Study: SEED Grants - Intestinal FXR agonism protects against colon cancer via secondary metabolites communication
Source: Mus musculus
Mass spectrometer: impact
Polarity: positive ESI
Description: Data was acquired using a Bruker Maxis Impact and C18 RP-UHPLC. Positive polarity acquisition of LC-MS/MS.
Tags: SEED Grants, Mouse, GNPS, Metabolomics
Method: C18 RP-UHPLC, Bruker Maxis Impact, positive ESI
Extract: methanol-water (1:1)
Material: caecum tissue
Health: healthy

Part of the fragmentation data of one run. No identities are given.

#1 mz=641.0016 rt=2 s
mass=249.992, height=20
mass=352.000, height=24
mass=390.954, height=24
mass=405.376, height=25
mass=439.903, height=19
mass=457.991, height=32
mass=497.993, height=22
mass=518.005, height=30
mass=540.011, height=48
mass=602.030, height=100
mass=603.025, height=22
mass=637.983, height=36

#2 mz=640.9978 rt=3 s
mass=333.009, height=17
mass=336.912, height=17
mass=342.944, height=13
mass=376.022, height=15
mass=404.964, height=15
mass=406.982, height=16
mass=408.907, height=16
mass=427.019, height=15
mass=456.041, height=18
mass=497.913, height=13
mass=506.261, height=16
mass=511.148, height=14
mass=582.025, height=17
mass=602.022, height=100
mass=603.021, height=18
mass=604.035, height=13

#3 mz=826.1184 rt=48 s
mass=146.061, height=3
mass=188.071, height=28
mass=189.074, height=3
mass=205.096, height=9
mass=540.008, height=2
mass=622.029, height=100
mass=623.032, height=14

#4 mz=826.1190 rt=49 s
mass=188.071, height=29
mass=189.075, height=3
mass=205.097, height=9
mass=622.029, height=100
mass=623.033, height=11

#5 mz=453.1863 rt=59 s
mass=93.047, height=7
mass=117.053, height=6
mass=122.091, height=5
mass=130.059, height=17
mass=134.058, height=5
mass=136.088, height=5
mass=142.100, height=6
mass=146.059, height=24
mass=159.093, height=7
mass=170.095, height=8
mass=178.082, height=5
mass=179.081, height=7
mass=184.087, height=7
mass=188.071, height=100
mass=189.070, height=14
mass=205.094, height=7
mass=206.095, height=7
mass=214.081, height=12
mass=230.080, height=16
mass=235.108, height=8
mass=248.132, height=5
mass=254.085, height=5
mass=276.082, height=7
mass=279.152, height=6
mass=281.149, height=6
mass=283.102, height=5
mass=294.205, height=6
mass=302.086, height=7
mass=302.776, height=6
mass=306.103, height=5
mass=311.162, height=6
mass=315.083, height=6
mass=320.104, height=6
mass=326.054, height=7
mass=336.125, height=6
mass=346.135, height=9

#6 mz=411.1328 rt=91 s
mass=92.051, height=10
mass=93.056, height=6
mass=94.069, height=5
mass=108.044, height=31
mass=113.104, height=6
mass=115.040, height=8
mass=120.085, height=5
mass=122.062, height=17
mass=124.038, height=17
mass=124.088, height=20
mass=130.062, height=6
mass=133.050, height=11
mass=133.100, height=5
mass=137.053, height=5
mass=144.082, height=5
mass=153.043, height=12
mass=156.012, height=20
mass=158.002, height=5
mass=186.033, height=24
mass=204.043, height=100
mass=206.041, height=6
mass=212.102, height=4
mass=215.132, height=4
mass=224.093, height=20
mass=225.094, height=10
mass=231.123, height=5
mass=236.090, height=5
mass=238.044, height=4
mass=240.086, height=6
mass=241.091, height=5
mass=253.128, height=4
mass=254.120, height=4
mass=256.083, height=5
mass=279.092, height=10
mass=288.052, height=30
mass=411.131, height=78

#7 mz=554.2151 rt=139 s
mass=95.062, height=4
mass=108.043, height=4
mass=121.087, height=4
mass=126.056, height=22
mass=128.076, height=4
mass=130.083, height=6
mass=138.055, height=100
mass=139.058, height=8
mass=144.067, height=4
mass=166.058, height=5
mass=168.064, height=33
mass=169.069, height=18
mass=182.090, height=4
mass=186.076, height=9
mass=187.104, height=4
mass=204.087, height=28
mass=211.110, height=4
mass=214.052, height=5
mass=217.111, height=4
mass=218.056, height=4
mass=225.128, height=6
mass=227.104, height=5
mass=243.138, height=4
mass=244.114, height=4
mass=313.172, height=4
mass=315.180, height=4
mass=318.118, height=13
mass=321.137, height=4
mass=330.122, height=6
mass=372.158, height=5
mass=412.165, height=4
mass=447.052, height=4
mass=457.690, height=4
mass=466.486, height=4
mass=509.260, height=5
mass=538.199, height=4

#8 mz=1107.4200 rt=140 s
mass=126.059, height=5
mass=127.057, height=3
mass=138.054, height=19
mass=163.045, height=3
mass=168.066, height=40
mass=168.113, height=2
mass=170.073, height=3
mass=186.075, height=6
mass=204.088, height=36
mass=205.091, height=3
mass=228.089, height=4
mass=283.122, height=2
mass=289.136, height=3
mass=308.193, height=3
mass=318.117, height=100
mass=319.124, height=17
mass=336.128, height=11
mass=337.133, height=3
mass=366.142, height=6
mass=480.171, height=12
mass=481.175, height=3
mass=503.185, height=3
mass=521.195, height=29
mass=522.192, height=6
mass=539.211, height=8
mass=540.213, height=5
mass=622.018, height=3
mass=653.343, height=3
mass=683.257, height=5
mass=684.261, height=3
mass=701.269, height=5
mass=702.286, height=4
mass=750.977, height=2
mass=886.331, height=6
mass=887.318, height=4
mass=904.337, height=9

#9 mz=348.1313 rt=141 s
mass=132.044, height=38
mass=134.063, height=8
mass=137.047, height=11
mass=180.082, height=9
mass=183.099, height=8
mass=187.050, height=9
mass=193.076, height=8
mass=195.090, height=19
mass=206.087, height=7
mass=207.097, height=9
mass=209.107, height=10
mass=210.080, height=11
mass=211.086, height=42
mass=212.095, height=8
mass=216.112, height=11
mass=219.090, height=6
mass=221.066, height=8
mass=222.081, height=11
mass=234.121, height=6
mass=235.087, height=10
mass=239.086, height=15
mass=244.110, height=44
mass=245.104, height=7
mass=275.083, height=8
mass=281.088, height=8
mass=283.105, height=23
mass=293.100, height=7
mass=294.094, height=11
mass=301.114, height=16
mass=311.102, height=9
mass=312.111, height=6
mass=313.092, height=8
mass=330.117, height=99
mass=331.125, height=11
mass=332.126, height=6
mass=348.131, height=100

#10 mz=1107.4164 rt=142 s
mass=126.055, height=7
mass=138.055, height=24
mass=168.065, height=42
mass=169.068, height=4
mass=186.078, height=4
mass=204.087, height=38
mass=205.089, height=7
mass=276.104, height=3
mass=318.118, height=100
mass=319.123, height=18
mass=320.116, height=3
mass=330.119, height=3
mass=336.130, height=13
mass=363.143, height=4
mass=366.140, height=11
mass=367.132, height=3
mass=465.094, height=3
mass=480.172, height=18
mass=481.170, height=5
mass=503.190, height=8
mass=504.196, height=4
mass=521.202, height=29
mass=522.195, height=7
mass=523.198, height=3
mass=539.207, height=10
mass=616.835, height=3
mass=647.270, height=4
mass=669.636, height=3
mass=683.248, height=14
mass=689.119, height=3
mass=701.275, height=5
mass=702.266, height=5
mass=765.647, height=3
mass=834.232, height=3
mass=886.329, height=11
mass=1037.400, height=4

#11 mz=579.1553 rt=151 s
mass=129.102, height=4
mass=136.073, height=4
mass=169.115, height=4
mass=184.168, height=4
mass=195.086, height=4
mass=205.092, height=6
mass=223.076, height=6
mass=226.029, height=5
mass=232.087, height=4
mass=234.080, height=4
mass=235.027, height=4
mass=238.119, height=7
mass=255.055, height=4
mass=261.125, height=4
mass=265.116, height=3
mass=280.126, height=4
mass=290.143, height=6
mass=300.069, height=4
mass=301.072, height=100
mass=302.077, height=11
mass=303.068, height=6
mass=326.118, height=3
mass=339.155, height=5
mass=375.119, height=4
mass=401.154, height=4
mass=401.245, height=3
mass=404.169, height=5
mass=411.174, height=4
mass=439.051, height=4
mass=442.062, height=4
mass=459.673, height=4
mass=465.267, height=4
mass=483.256, height=6
mass=501.335, height=36
mass=502.346, height=4
mass=577.297, height=4

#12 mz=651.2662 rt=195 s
mass=116.069, height=5
mass=148.074, height=7
mass=152.153, height=5
mass=164.076, height=5
mass=207.121, height=4
mass=213.121, height=6
mass=228.135, height=5
mass=243.112, height=6
mass=246.075, height=4
mass=262.157, height=5
mass=275.136, height=6
mass=287.089, height=5
mass=303.081, height=6
mass=303.134, height=80
mass=304.135, height=8
mass=313.148, height=5
mass=320.132, height=5
mass=321.144, height=100
mass=322.146, height=17
mass=336.109, height=5
mass=345.657, height=6
mass=348.112, height=4
mass=377.111, height=5
mass=379.108, height=5
mass=379.179, height=5
mass=390.199, height=6
mass=461.134, height=5
mass=492.171, height=5
mass=517.171, height=5
mass=525.222, height=5
mass=548.731, height=5
mass=576.757, height=5
mass=597.239, height=6
mass=616.300, height=6
mass=617.235, height=6
mass=622.034, height=5

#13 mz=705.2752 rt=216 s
mass=95.088, height=12
mass=167.099, height=10
mass=170.056, height=11
mass=253.151, height=11
mass=300.125, height=10
mass=302.122, height=11
mass=429.162, height=11
mass=443.164, height=62
mass=444.174, height=24
mass=445.156, height=12
mass=450.168, height=10
mass=461.169, height=100
mass=462.178, height=21
mass=494.258, height=10
mass=511.258, height=15
mass=515.213, height=12
mass=542.193, height=10
mass=542.234, height=10
mass=543.195, height=14
mass=544.206, height=13
mass=545.016, height=11
mass=555.253, height=12
mass=559.224, height=11
mass=560.238, height=30
mass=561.198, height=19
mass=571.220, height=12
mass=578.215, height=48
mass=579.219, height=11
mass=580.214, height=14
mass=581.243, height=14
mass=614.263, height=11
mass=644.007, height=13
mass=677.279, height=19
mass=678.283, height=11
mass=685.221, height=11
mass=688.253, height=10

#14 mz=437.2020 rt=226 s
mass=112.076, height=9
mass=112.115, height=8
mass=120.080, height=11
mass=137.059, height=8
mass=155.083, height=8
mass=190.028, height=10
mass=194.078, height=7
mass=195.085, height=8
mass=195.114, height=9
mass=198.062, height=7
mass=208.073, height=7
mass=214.088, height=7
mass=225.161, height=7
mass=249.109, height=9
mass=250.090, height=8
mass=250.144, height=8
mass=261.069, height=7
mass=282.093, height=8
mass=288.194, height=7
mass=291.108, height=7
mass=297.185, height=7
mass=308.089, height=7
mass=318.154, height=8
mass=319.060, height=7
mass=337.016, height=9
mass=349.066, height=8
mass=350.101, height=7
mass=366.095, height=10
mass=378.095, height=54
mass=379.102, height=13
mass=385.160, height=7
mass=390.144, height=7
mass=420.138, height=20
mass=421.142, height=13
mass=422.179, height=13
mass=437.201, height=100

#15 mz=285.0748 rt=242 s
mass=107.050, height=5
mass=109.028, height=6
mass=117.069, height=5
mass=122.009, height=5
mass=126.090, height=6
mass=132.093, height=6
mass=137.060, height=6
mass=141.067, height=6
mass=142.045, height=6
mass=147.123, height=5
mass=152.059, height=6
mass=154.073, height=5
mass=157.067, height=7
mass=158.023, height=6
mass=158.082, height=15
mass=169.064, height=9
mass=170.058, height=5
mass=176.109, height=7
mass=190.006, height=6
mass=197.056, height=7
mass=198.062, height=5
mass=209.105, height=6
mass=211.159, height=7
mass=214.060, height=27
mass=225.052, height=13
mass=226.075, height=6
mass=229.049, height=6
mass=229.087, height=20
mass=230.052, height=5
mass=230.100, height=5
mass=242.057, height=30
mass=252.054, height=6
mass=270.054, height=46
mass=271.058, height=15
mass=276.113, height=6
mass=285.078, height=100

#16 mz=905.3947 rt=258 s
mass=86.097, height=3
mass=112.039, height=2
mass=129.102, height=3
mass=135.043, height=2
mass=136.074, height=4
mass=156.075, height=2
mass=159.077, height=2
mass=226.117, height=3
mass=244.094, height=3
mass=259.159, height=2
mass=260.084, height=2
mass=260.118, height=2
mass=266.173, height=2
mass=316.181, height=2
mass=351.176, height=2
mass=386.201, height=2
mass=491.264, height=3
mass=532.231, height=3
mass=536.290, height=2
mass=574.709, height=2
mass=594.317, height=2
mass=666.289, height=2
mass=688.955, height=2
mass=734.270, height=2
mass=749.146, height=2
mass=776.971, height=2
mass=798.005, height=2
mass=820.786, height=2
mass=822.739, height=3
mass=833.141, height=2
mass=839.014, height=2
mass=843.178, height=2
mass=850.944, height=2
mass=896.992, height=2
mass=903.389, height=4
mass=905.391, height=100

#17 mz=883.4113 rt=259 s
mass=84.046, height=16
mass=110.071, height=10
mass=129.101, height=28
mass=137.060, height=10
mass=166.053, height=9
mass=169.095, height=12
mass=177.052, height=9
mass=215.137, height=8
mass=223.138, height=9
mass=233.135, height=10
mass=247.106, height=10
mass=249.122, height=11
mass=297.113, height=9
mass=298.116, height=9
mass=315.134, height=14
mass=323.092, height=61
mass=364.163, height=10
mass=422.158, height=19
mass=437.166, height=12
mass=439.187, height=50
mass=440.182, height=16
mass=452.190, height=11
mass=489.247, height=12
mass=493.189, height=12
mass=505.224, height=14
mass=538.740, height=8
mass=547.147, height=10
mass=589.249, height=36
mass=615.232, height=9
mass=616.234, height=16
mass=617.243, height=100
mass=618.249, height=40
mass=619.259, height=9
mass=636.266, height=12
mass=880.363, height=10
mass=883.416, height=14

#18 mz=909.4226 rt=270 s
mass=104.049, height=12
mass=116.072, height=10
mass=120.079, height=16
mass=129.105, height=20
mass=173.132, height=8
mass=185.123, height=8
mass=215.106, height=8
mass=215.144, height=21
mass=217.134, height=9
mass=219.081, height=10
mass=226.116, height=9
mass=238.117, height=8
mass=249.122, height=9
mass=323.185, height=10
mass=327.198, height=9
mass=375.752, height=9
mass=441.169, height=9
mass=514.260, height=8
mass=525.266, height=9
mass=540.263, height=9
mass=583.263, height=8
mass=589.641, height=9
mass=610.372, height=15
mass=632.321, height=9
mass=663.008, height=9
mass=689.221, height=8
mass=695.336, height=11
mass=696.015, height=8
mass=809.558, height=8
mass=841.459, height=13
mass=872.356, height=9
mass=882.433, height=10
mass=890.174, height=9
mass=901.479, height=9
mass=907.408, height=36
mass=909.419, height=100

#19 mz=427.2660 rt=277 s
mass=107.052, height=14
mass=110.082, height=8
mass=133.104, height=9
mass=140.062, height=7
mass=162.918, height=6
mass=164.071, height=7
mass=165.047, height=6
mass=167.111, height=7
mass=171.120, height=7
mass=183.099, height=7
mass=187.114, height=7
mass=216.078, height=8
mass=217.060, height=10
mass=223.144, height=7
mass=228.148, height=8
mass=229.162, height=8
mass=233.155, height=6
mass=240.091, height=6
mass=244.059, height=7
mass=250.217, height=19
mass=253.053, height=6
mass=253.187, height=8
mass=270.045, height=7
mass=278.213, height=13
mass=279.223, height=6
mass=295.123, height=6
mass=322.194, height=6
mass=324.161, height=6
mass=326.157, height=7
mass=328.152, height=7
mass=345.135, height=9
mass=354.071, height=6
mass=355.265, height=10
mass=387.659, height=7
mass=407.094, height=6
mass=427.269, height=100

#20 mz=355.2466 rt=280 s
mass=100.933, height=5
mass=105.071, height=15
mass=106.073, height=6
mass=107.091, height=7
mass=119.085, height=10
mass=121.098, height=11
mass=123.082, height=12
mass=129.071, height=16
mass=135.079, height=6
mass=145.102, height=12
mass=147.112, height=11
mass=152.140, height=8
mass=157.103, height=9
mass=158.103, height=6
mass=169.101, height=5
mass=175.110, height=7
mass=183.053, height=5
mass=193.101, height=7
mass=202.122, height=7
mass=203.107, height=6
mass=211.150, height=7
mass=212.148, height=9
mass=213.163, height=9
mass=215.181, height=6
mass=223.134, height=6
mass=237.161, height=5
mass=241.196, height=6
mass=245.154, height=9
mass=246.924, height=5
mass=250.934, height=7
mass=259.180, height=5
mass=261.189, height=6
mass=266.169, height=6
mass=335.269, height=6
mass=353.228, height=100
mass=355.244, height=98

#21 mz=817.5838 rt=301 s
mass=84.082, height=10
mass=110.073, height=9
mass=129.101, height=16
mass=136.076, height=15
mass=153.099, height=8
mass=157.098, height=7
mass=159.094, height=12
mass=161.131, height=7
mass=173.091, height=7
mass=173.126, height=11
mass=174.130, height=7
mass=181.126, height=10
mass=186.133, height=9
mass=197.129, height=9
mass=212.100, height=7
mass=216.134, height=8
mass=217.081, height=7
mass=223.106, height=9
mass=254.114, height=8
mass=267.172, height=7
mass=337.254, height=17
mass=338.255, height=7
mass=353.233, height=11
mass=355.264, height=100
mass=356.268, height=23
mass=367.189, height=9
mass=373.273, height=28
mass=374.282, height=9
mass=391.289, height=25
mass=392.284, height=9
mass=409.165, height=35
mass=410.165, height=30
mass=413.194, height=7
mass=765.190, height=8
mass=800.362, height=7
mass=815.291, height=8

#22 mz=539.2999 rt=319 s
mass=109.104, height=13
mass=129.103, height=15
mass=133.032, height=7
mass=147.113, height=12
mass=149.097, height=7
mass=176.121, height=7
mass=180.073, height=6
mass=186.122, height=6
mass=187.048, height=7
mass=187.155, height=9
mass=189.163, height=10
mass=201.146, height=6
mass=203.179, height=11
mass=205.109, height=6
mass=218.014, height=9
mass=223.133, height=11
mass=227.182, height=7
mass=233.157, height=11
mass=235.141, height=9
mass=245.193, height=8
mass=258.207, height=6
mass=259.170, height=11
mass=272.158, height=7
mass=280.062, height=8
mass=281.225, height=6
mass=369.248, height=6
mass=393.184, height=6
mass=418.268, height=6
mass=466.272, height=7
mass=495.345, height=8
mass=498.320, height=6
mass=521.271, height=12
mass=522.305, height=9
mass=523.346, height=6
mass=536.313, height=7
mass=539.302, height=100

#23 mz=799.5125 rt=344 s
mass=86.098, height=11
mass=120.082, height=11
mass=129.110, height=8
mass=136.075, height=11
mass=173.096, height=12
mass=173.130, height=8
mass=184.082, height=6
mass=201.120, height=11
mass=203.105, height=7
mass=215.110, height=7
mass=217.140, height=6
mass=282.179, height=8
mass=295.136, height=7
mass=324.149, height=8
mass=346.190, height=7
mass=358.045, height=7
mass=360.096, height=6
mass=383.169, height=7
mass=386.211, height=7
mass=411.251, height=100
mass=412.243, height=18
mass=413.265, height=10
mass=437.192, height=97
mass=438.195, height=40
mass=439.197, height=10
mass=611.957, height=10
mass=622.039, height=9
mass=640.355, height=8
mass=650.591, height=7
mass=690.095, height=7
mass=694.358, height=6
mass=696.730, height=8
mass=724.427, height=7
mass=772.435, height=7
mass=773.878, height=7
mass=786.436, height=6

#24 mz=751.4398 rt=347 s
mass=110.074, height=12
mass=136.076, height=10
mass=159.087, height=8
mass=167.081, height=5
mass=176.126, height=6
mass=186.076, height=6
mass=187.140, height=6
mass=211.142, height=7
mass=216.125, height=5
mass=226.117, height=6
mass=230.119, height=5
mass=252.108, height=5
mass=279.234, height=6
mass=313.098, height=6
mass=329.145, height=6
mass=337.237, height=9
mass=343.234, height=6
mass=362.269, height=8
mass=363.274, height=9
mass=365.171, height=9
mass=367.247, height=13
mass=368.199, height=6
mass=368.240, height=5
mass=409.162, height=24
mass=424.196, height=6
mass=437.195, height=100
mass=438.196, height=49
mass=463.228, height=7
mass=479.128, height=6
mass=513.249, height=5
mass=615.206, height=6
mass=622.030, height=7
mass=630.236, height=5
mass=707.201, height=5
mass=716.084, height=5
mass=723.058, height=6

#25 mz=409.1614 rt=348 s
mass=84.080, height=7
mass=120.091, height=8
mass=121.078, height=7
mass=121.098, height=7
mass=131.087, height=8
mass=135.119, height=7
mass=146.097, height=7
mass=175.146, height=10
mass=177.019, height=8
mass=183.118, height=12
mass=186.136, height=8
mass=196.030, height=7
mass=203.140, height=7
mass=211.145, height=11
mass=213.031, height=7
mass=213.073, height=9
mass=216.929, height=9
mass=217.072, height=8
mass=220.111, height=7
mass=225.078, height=7
mass=231.114, height=7
mass=232.073, height=7
mass=236.151, height=8
mass=251.254, height=7
mass=261.083, height=7
mass=263.059, height=7
mass=273.045, height=10
mass=280.102, height=7
mass=335.150, height=8
mass=337.249, height=7
mass=349.145, height=9
mass=351.160, height=8
mass=353.198, height=7
mass=373.267, height=12
mass=381.189, height=7
mass=409.163, height=100

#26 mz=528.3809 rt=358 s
mass=102.068, height=3
mass=108.094, height=3
mass=123.139, height=3
mass=128.074, height=3
mass=133.104, height=3
mass=135.126, height=4
mass=140.068, height=27
mass=142.026, height=100
mass=143.032, height=3
mass=163.151, height=3
mass=165.088, height=3
mass=189.167, height=3
mass=191.178, height=4
mass=203.177, height=4
mass=214.147, height=3
mass=217.197, height=5
mass=235.145, height=3
mass=241.114, height=3
mass=242.178, height=3
mass=245.231, height=3
mass=247.061, height=3
mass=285.261, height=3
mass=297.141, height=4
mass=370.352, height=3
mass=411.199, height=11
mass=413.272, height=4
mass=414.265, height=4
mass=415.284, height=3
mass=429.226, height=5
mass=447.195, height=6
mass=447.241, height=5
mass=448.251, height=4
mass=449.268, height=3
mass=453.243, height=3
mass=456.973, height=3
mass=485.762, height=3

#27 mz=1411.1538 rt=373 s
mass=120.084, height=9
mass=159.098, height=13
mass=183.153, height=9
mass=204.135, height=9
mass=227.176, height=14
mass=228.096, height=9
mass=241.083, height=9
mass=247.144, height=35
mass=258.109, height=21
mass=275.138, height=100
mass=276.142, height=24
mass=333.044, height=9
mass=357.179, height=9
mass=387.213, height=9
mass=401.159, height=12
mass=406.236, height=55
mass=419.160, height=10
mass=503.233, height=8
mass=504.233, height=14
mass=532.247, height=11
mass=570.286, height=11
mass=588.321, height=9
mass=598.326, height=8
mass=599.310, height=9
mass=616.313, height=22
mass=687.375, height=12
mass=706.351, height=9
mass=790.357, height=13
mass=946.447, height=16
mass=1068.502, height=8
mass=1071.495, height=13
mass=1199.525, height=13
mass=1208.068, height=10
mass=1209.081, height=11
mass=1332.569, height=8
mass=1402.151, height=18

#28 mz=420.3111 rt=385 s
mass=123.042, height=19
mass=129.068, height=5
mass=131.051, height=19
mass=137.062, height=15
mass=140.035, height=10
mass=143.050, height=7
mass=147.045, height=11
mass=149.060, height=35
mass=151.076, height=7
mass=157.065, height=5
mass=158.090, height=6
mass=161.060, height=38
mass=161.091, height=9
mass=162.064, height=8
mass=163.073, height=10
mass=164.070, height=38
mass=165.058, height=14
mass=175.040, height=8
mass=175.076, height=23
mass=176.081, height=5
mass=177.087, height=7
mass=181.049, height=6
mass=185.097, height=6
mass=189.089, height=16
mass=193.049, height=33
mass=194.056, height=8
mass=203.107, height=6
mass=226.251, height=14
mass=240.270, height=9
mass=357.276, height=18
mass=358.281, height=9
mass=374.303, height=100
mass=375.310, height=29
mass=376.320, height=15
mass=383.147, height=6
mass=420.310, height=70

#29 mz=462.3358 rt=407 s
mass=95.084, height=4
mass=96.086, height=5
mass=105.080, height=4
mass=110.076, height=4
mass=121.101, height=4
mass=128.019, height=4
mass=131.086, height=4
mass=133.102, height=7
mass=135.153, height=5
mass=140.066, height=6
mass=149.094, height=10
mass=149.135, height=6
mass=150.114, height=4
mass=171.117, height=4
mass=175.149, height=13
mass=177.163, height=10
mass=180.151, height=5
mass=182.992, height=4
mass=185.133, height=4
mass=188.950, height=4
mass=189.021, height=4
mass=191.024, height=4
mass=193.058, height=4
mass=208.110, height=4
mass=219.136, height=4
mass=226.917, height=4
mass=231.173, height=5
mass=245.193, height=4
mass=259.242, height=7
mass=266.115, height=8
mass=292.303, height=6
mass=310.300, height=4
mass=313.104, height=4
mass=380.391, height=4
mass=460.345, height=5
mass=462.336, height=100

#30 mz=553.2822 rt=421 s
mass=120.080, height=1
mass=121.095, height=2
mass=132.103, height=1
mass=133.067, height=1
mass=139.049, height=2
mass=147.065, height=1
mass=222.109, height=1
mass=235.194, height=1
mass=279.104, height=1
mass=281.972, height=1
mass=294.315, height=1
mass=307.123, height=1
mass=396.935, height=1
mass=410.248, height=1
mass=415.132, height=1
mass=436.225, height=1
mass=447.242, height=2
mass=452.241, height=1
mass=453.270, height=2
mass=454.255, height=2
mass=457.289, height=1
mass=465.226, height=4
mass=482.267, height=2
mass=492.245, height=2
mass=509.253, height=12
mass=510.261, height=1
mass=513.303, height=2
mass=524.248, height=2
mass=525.294, height=7
mass=526.287, height=2
mass=535.268, height=2
mass=536.284, height=1
mass=540.306, height=1
mass=551.274, height=1
mass=551.351, height=19
mass=553.280, height=100
